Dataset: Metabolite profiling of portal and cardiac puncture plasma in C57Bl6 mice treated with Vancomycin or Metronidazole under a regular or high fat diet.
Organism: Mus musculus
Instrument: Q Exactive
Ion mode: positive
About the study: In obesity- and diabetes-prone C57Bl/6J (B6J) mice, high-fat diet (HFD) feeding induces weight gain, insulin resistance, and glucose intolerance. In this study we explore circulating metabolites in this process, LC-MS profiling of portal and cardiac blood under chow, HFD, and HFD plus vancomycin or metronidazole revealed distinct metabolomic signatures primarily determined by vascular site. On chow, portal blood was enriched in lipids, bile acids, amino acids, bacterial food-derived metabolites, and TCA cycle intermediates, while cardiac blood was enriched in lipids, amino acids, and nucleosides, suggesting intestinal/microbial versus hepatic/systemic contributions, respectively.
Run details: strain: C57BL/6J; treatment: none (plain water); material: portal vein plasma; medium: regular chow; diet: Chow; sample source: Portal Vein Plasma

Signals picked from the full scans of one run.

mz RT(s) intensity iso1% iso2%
212.090 113 4.9e5 - -
220.059 113 3.6e5 - -
272.148 113 3.1e5 - -
400.156 113 2.7e5 - -
217.142 113 2.4e5 - -
71.794 113 2.2e5 - -
141.054 113 2.9e6 10 -
350.324 113 8.4e5 - -
211.095 113 6.2e5 - -
191.163 113 4.3e5 - -
627.274 113 3.5e5 - -
575.114 113 2.3e5 - -
113.059 114 2.2e6 - -
121.064 114 1.1e6 - -
599.245 114 7.7e5 63 -
325.115 114 7.5e5 - -
226.106 114 6.6e5 - -
358.146 114 6.0e5 - -
501.302 114 4.4e5 - -
95.049 114 4.2e5 - -
333.297 114 3.0e5 - -
145.049 114 2.8e5 - -
573.099 114 2.7e5 - -
267.118 114 2.2e6 14 -
167.069 114 1.8e6 16 -
158.153 114 1.3e6 - -
319.282 114 8.1e5 - -
219.121 114 8.1e5 - -
249.204 114 6.8e5 - -
258.205 114 6.8e5 - -
261.204 114 6.7e5 - -
387.085 114 6.1e5 - -
459.256 114 3.7e5 - -
538.215 114 3.5e5 - -
441.245 114 3.5e5 - -
71.085 114 3.3e5 - -
207.100 114 3.2e5 - -
433.276 114 2.7e5 - -
427.229 114 2.5e5 - -
96.088 114 2.3e5 - -
